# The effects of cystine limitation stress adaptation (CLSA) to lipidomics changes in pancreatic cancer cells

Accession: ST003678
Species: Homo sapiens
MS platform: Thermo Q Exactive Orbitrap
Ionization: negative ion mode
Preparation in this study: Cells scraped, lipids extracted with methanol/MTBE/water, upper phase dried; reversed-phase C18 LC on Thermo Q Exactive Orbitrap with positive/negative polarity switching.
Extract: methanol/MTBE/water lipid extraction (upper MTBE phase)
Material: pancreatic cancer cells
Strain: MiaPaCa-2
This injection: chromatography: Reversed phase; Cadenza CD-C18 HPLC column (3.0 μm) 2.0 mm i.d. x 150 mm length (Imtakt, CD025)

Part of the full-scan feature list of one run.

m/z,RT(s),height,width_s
793.526,1087,5.5e5,13
375.167,1087,2.6e5,23
261.098,1087,2.3e5,25
315.145,1087,2.1e5,38
405.177,1087,2.0e5,16
479.214,1087,1.9e5,19
226.995,1087,1.9e5,37
229.108,1087,1.8e5,13
363.166,1087,1.6e5,30
176.999,1087,1.4e5,22
373.011,1087,1.4e5,40
255.088,1087,1.3e5,24
169.088,1087,1.3e5,32
341.004,1087,1.2e5,16
152.036,1087,1.1e5,17
379.162,1087,6.5e4,19
474.879,1090,2.7e5,28
684.466,1090,1.4e5,19
463.219,1093,2.4e5,34
920.568,1097,6.0e5,10
726.511,1097,5.5e5,14
766.532,1097,3.7e5,16
810.534,1098,5.2e5,8
792.546,1100,4.8e5,5
691.459,1106,2.9e5,10
231.088,1112,2.4e5,16
707.490,1122,3.1e5,8
860.546,1122,2.5e5,12
174.957,1124,1.5e5,15
810.534,1130,5.4e5,14
840.583,1133,5.7e5,9
273.134,1133,1.7e5,20
143.036,1138,3.7e5,19
287.114,1138,1.4e5,14
201.077,1141,5.1e5,16
899.571,1141,4.2e5,14
419.193,1141,3.6e5,18
234.158,1154,2.3e5,39
194.989,1154,1.9e5,18
816.520,1159,4.8e5,23
259.119,1165,4.5e5,14
880.576,1165,3.5e5,7
173.046,1167,5.3e5,14
830.556,1171,5.5e5,15
732.522,1171,4.4e5,11
244.986,1171,3.8e5,13
323.014,1171,1.3e5,20
702.544,1173,4.1e5,13
171.104,1175,1.8e5,25
146.055,1175,1.4e5,20
144.046,1175,1.3e5,15
215.093,1178,4.5e5,38
143.072,1178,4.3e5,17
411.385,1178,3.3e5,30
194.989,1178,2.8e5,22
273.098,1180,4.4e5,15
913.585,1180,3.2e5,7
305.124,1180,3.1e5,23
257.103,1180,2.7e5,18
361.150,1180,2.4e5,19
207.140,1180,2.4e5,27
247.082,1180,2.4e5,21
375.167,1180,2.2e5,10
474.880,1180,1.8e5,23
289.129,1183,4.3e5,22
199.098,1183,3.0e5,49
201.114,1183,2.7e5,79
174.957,1183,2.7e5,19
419.193,1183,2.7e5,27
824.549,1183,2.4e5,23
303.109,1183,2.2e5,22
215.129,1183,2.1e5,20
873.555,1185,4.3e5,10
180.974,1185,2.3e5,10
245.103,1185,2.1e5,15
287.114,1185,1.8e5,13
319.140,1185,1.7e5,19
317.124,1188,5.8e5,25
796.554,1188,4.2e5,15
231.932,1188,3.9e5,27
213.077,1188,1.4e5,19
826.601,1190,5.5e5,12
868.614,1190,5.1e5,15
273.134,1190,4.2e5,15
241.109,1190,3.2e5,15
818.535,1193,5.0e5,18
231.088,1193,2.3e5,34
838.566,1195,5.2e5,14
821.562,1207,5.9e5,6
800.550,1209,5.9e5,8
201.149,1209,5.7e5,15
201.399,1209,3.1e5,10
161.046,1209,2.2e5,20
194.645,1215,2.1e5,9
754.545,1225,5.4e5,19
741.899,1231,4.7e5,15
790.566,1231,4.3e5,12
331.140,1231,1.2e5,40
241.011,1233,2.4e5,19
373.011,1233,1.3e5,18
892.648,1236,1.9e5,11
802.603,1240,5.8e5,7
762.572,1240,4.9e5,12
880.612,1240,2.7e5,7
699.500,1240,2.7e5,10
231.088,1244,3.4e5,19
244.986,1244,2.8e5,27
227.093,1244,2.6e5,12
158.979,1246,2.2e5,23
261.098,1246,1.5e5,31
229.072,1246,1.0e5,20
913.589,1248,4.9e5,11
194.989,1248,3.4e5,20
257.939,1248,2.4e5,12
187.062,1248,2.3e5,17
463.219,1248,1.7e5,17
344.979,1248,1.6e5,16
226.996,1248,1.6e5,32
273.098,1252,4.7e5,17
886.585,1252,4.5e5,14
712.533,1252,3.0e5,9
161.046,1252,2.5e5,21
245.103,1252,2.4e5,21
481.427,1252,2.2e5,14
451.452,1252,2.1e5,11
303.109,1252,2.0e5,16
213.114,1252,8.5e4,19
206.973,1252,8.5e4,18
811.534,1255,3.9e5,14
144.993,1255,2.0e5,21
173.010,1255,1.8e5,12
451.039,1255,1.2e5,23
183.067,1255,1.1e5,15
765.587,1258,6.1e5,15
826.564,1258,3.3e5,12
317.161,1261,8.4e4,19
870.628,1262,5.0e5,12
806.575,1262,4.0e5,9
828.616,1262,3.8e5,16
291.008,1262,2.8e5,27
594.548,1262,1.2e5,7
841.588,1264,1.9e5,16
856.538,1266,5.6e5,13
732.549,1266,2.4e5,9
144.047,1266,1.0e5,15
704.528,1267,4.0e5,9
472.883,1267,1.1e5,13
790.662,1270,4.0e5,9
659.505,1270,3.8e5,9
840.582,1270,3.5e5,18
801.576,1271,2.1e5,9
807.591,1271,1.9e5,10
197.654,1271,1.0e5,12
790.525,1273,4.9e5,15
714.513,1273,2.1e5,10
187.135,1273,7.3e4,16
818.536,1275,3.8e5,11
197.083,1275,9.9e4,70
373.151,1275,6.9e4,16
738.548,1277,3.7e5,13
836.549,1277,2.6e5,15
788.584,1277,1.8e5,11
766.263,1280,1.4e5,9
250.145,1280,9.5e4,58
144.068,1280,8.2e4,23
391.002,1280,7.9e4,16
158.979,1282,2.7e5,16
803.605,1282,2.4e5,9
175.062,1282,1.1e5,32
150.003,1282,7.9e4,19
405.017,1282,7.7e4,31
908.644,1284,5.4e5,15
782.575,1284,4.5e5,18
633.489,1284,3.3e5,18
846.608,1284,2.4e5,14
851.571,1284,2.1e5,9
679.496,1284,1.8e5,11
163.041,1284,1.4e5,23
824.585,1286,5.5e5,12
345.156,1286,2.3e5,29
407.193,1286,9.2e4,18
733.507,1286,9.1e4,16
213.000,1286,8.3e4,10
149.025,1286,7.4e4,11
391.198,1286,7.4e4,11
598.543,1289,5.0e5,10
796.552,1289,3.2e5,10
375.167,1289,2.9e5,26
854.635,1289,2.6e5,9
331.140,1289,2.0e5,13
333.156,1289,1.8e5,37
475.219,1289,1.6e5,10
359.172,1289,1.5e5,26
461.203,1289,1.3e5,17
776.588,1291,5.3e5,12
818.625,1291,4.2e5,30
231.088,1291,3.0e5,25
391.161,1291,2.4e5,13
243.160,1291,1.9e5,15
476.877,1291,1.8e5,16
169.088,1291,1.6e5,28
255.088,1291,7.5e4,27
915.602,1294,6.0e5,14
816.580,1294,3.8e5,12
866.635,1294,3.0e5,16
1150.751,1294,3.0e5,12
776.552,1294,2.1e5,11
473.283,1294,1.4e5,28
276.035,1294,9.1e4,31
217.072,1294,8.6e4,31
253.145,1294,6.6e4,26
926.615,1298,5.5e5,14
807.600,1298,2.9e5,10
318.128,1298,7.2e4,50
269.103,1298,6.8e4,21
203.057,1298,6.0e4,18
862.564,1300,4.8e5,11
521.457,1300,3.8e5,17
294.983,1300,2.4e5,34
211.098,1300,1.6e5,11
662.574,1300,8.2e4,14
321.120,1300,7.6e4,24
243.197,1300,7.1e4,34
153.057,1300,6.2e4,23
894.665,1302,4.0e5,14
877.588,1302,3.9e5,17
493.230,1302,1.5e5,14
567.464,1302,1.4e5,11
189.078,1302,5.6e4,16
866.597,1305,5.8e5,11
627.534,1305,4.5e5,9
472.883,1305,7.3e4,50
802.602,1308,4.6e5,13
423.008,1308,1.4e5,30
776.563,1311,3.5e5,9
636.560,1311,2.5e5,7
188.102,1311,1.5e5,11
311.975,1311,9.3e4,53
241.072,1311,5.7e4,24
701.516,1314,4.5e5,33
795.637,1314,1.7e5,7
208.156,1314,9.2e4,18
478.873,1314,6.1e4,18
846.606,1316,3.5e5,17
849.602,1316,2.2e5,17
1125.739,1316,2.0e5,9
223.020,1316,9.5e4,43
823.582,1318,2.1e5,12
469.030,1318,1.4e5,28
154.975,1318,1.4e5,21
777.589,1318,1.3e5,10
159.103,1318,7.7e4,53
213.000,1318,6.6e4,20
689.537,1318,6.3e4,19
792.596,1320,3.3e5,13
730.571,1320,2.5e5,21
805.588,1320,2.3e5,15
838.565,1322,4.2e5,14
535.792,1322,2.0e5,14
395.390,1322,2.0e5,11
230.986,1322,1.4e5,20
180.990,1322,1.3e5,29
747.521,1322,1.1e5,23
796.636,1322,6.0e4,21
688.593,1326,3.8e5,19
923.653,1326,3.1e5,17
263.114,1326,1.3e5,30
217.072,1326,1.2e5,12
187.942,1326,1.0e5,14
257.939,1326,1.0e5,30
217.108,1326,8.7e4,32
271.001,1326,8.5e4,17
160.071,1326,8.3e4,50
936.675,1329,3.4e5,13
675.501,1329,3.4e5,19
243.088,1329,1.9e5,17
308.998,1329,1.5e5,12
203.057,1329,1.1e5,22
313.130,1329,9.5e4,17
185.046,1329,8.2e4,48
826.645,1332,5.3e5,13
892.648,1332,4.6e5,16
207.140,1332,2.2e5,103
227.129,1332,1.4e5,27
880.536,1336,2.0e5,18
918.623,1336,1.9e5,21
828.519,1339,1.7e5,15
287.033,1339,6.1e4,27
253.108,1339,6.0e4,36
509.457,1342,5.1e5,18
555.465,1342,3.1e5,15
807.556,1342,2.9e5,15
241.109,1342,2.8e5,47
186.143,1342,2.7e5,9
419.033,1342,9.5e4,86
494.970,1342,7.8e4,25
822.568,1345,2.6e5,8
830.608,1345,1.7e5,31
881.682,1345,1.5e5,34
820.612,1347,6.0e5,18
676.593,1347,2.8e5,18
842.635,1347,2.6e5,21
226.995,1347,2.0e5,89
767.584,1347,1.4e5,16
225.114,1347,8.7e4,16
894.665,1350,5.3e5,15
866.635,1350,4.3e5,12
786.532,1350,4.2e5,12
761.585,1350,1.8e5,19
792.595,1350,1.7e5,12
245.140,1350,7.8e4,22
168.990,1350,7.2e4,28
910.660,1354,6.1e5,13
868.613,1354,5.6e5,19
752.566,1354,5.5e5,17
158.976,1354,5.2e5,17
1235.805,1354,4.0e5,13
257.939,1354,3.8e5,20
613.508,1354,3.3e5,10
689.540,1354,3.0e5,12
884.645,1354,3.0e5,13
831.664,1354,2.8e5,17
287.114,1354,2.4e5,76
213.077,1354,2.3e5,70
682.531,1354,2.3e5,10
217.072,1354,1.9e5,64
161.046,1354,1.9e5,59
227.093,1354,1.8e5,79
243.088,1354,1.8e5,70
784.553,1354,1.7e5,13
204.974,1354,1.6e5,19
960.678,1354,1.4e5,10
259.082,1354,1.4e5,71
223.021,1354,1.1e5,70
160.071,1354,1.1e5,38
271.228,1354,9.9e4,38
914.616,1354,9.4e4,22
936.675,1354,8.7e4,13
898.660,1354,8.4e4,13
245.067,1354,8.4e4,32
293.176,1354,8.2e4,63
231.124,1354,7.9e4,26
165.056,1354,6.7e4,31
687.502,1354,6.0e4,19
231.088,1357,5.6e5,29
273.098,1357,4.8e5,196
248.961,1357,4.0e5,20
245.103,1357,3.8e5,40
187.062,1357,2.7e5,94
917.618,1357,2.2e5,19
316.948,1357,2.2e5,17
175.062,1357,2.1e5,22
920.681,1357,1.8e5,20
189.041,1357,1.6e5,19
229.072,1357,1.6e5,69
169.051,1357,1.5e5,75
189.078,1357,1.4e5,38
630.498,1357,1.4e5,29
255.088,1357,1.4e5,48
203.057,1357,1.3e5,32
199.062,1357,1.3e5,79
259.936,1357,1.2e5,17
285.098,1357,1.1e5,41
838.564,1357,1.1e5,22
185.046,1357,1.1e5,48
241.072,1357,9.2e4,32
255.233,1357,8.9e4,44
151.041,1357,8.7e4,63
283.264,1357,8.7e4,35
491.484,1357,8.2e4,19
301.093,1357,8.0e4,26
159.031,1357,8.0e4,22
383.015,1357,7.9e4,54
285.207,1357,7.3e4,22
319.003,1357,7.0e4,64
255.161,1357,6.7e4,34
160.977,1357,6.5e4,44
864.579,1357,6.3e4,13
186.086,1357,5.9e4,64
726.629,1360,5.4e5,13
656.513,1360,4.4e5,17
742.578,1360,4.0e5,13
493.500,1360,1.5e5,29
299.919,1360,1.3e5,29
884.606,1360,1.2e5,17
213.000,1360,8.3e4,64
335.014,1360,8.2e4,64
271.082,1360,7.4e4,34
253.011,1360,7.3e4,34
313.239,1360,7.0e4,67
539.505,1360,6.3e4,12
367.265,1360,5.9e4,67
690.547,1364,2.4e5,22
402.007,1364,1.3e5,82
233.103,1364,1.1e5,76
455.014,1364,8.5e4,61
401.006,1364,7.4e4,12
911.657,1367,5.0e5,26
678.609,1367,4.4e5,16
857.683,1367,3.8e5,19
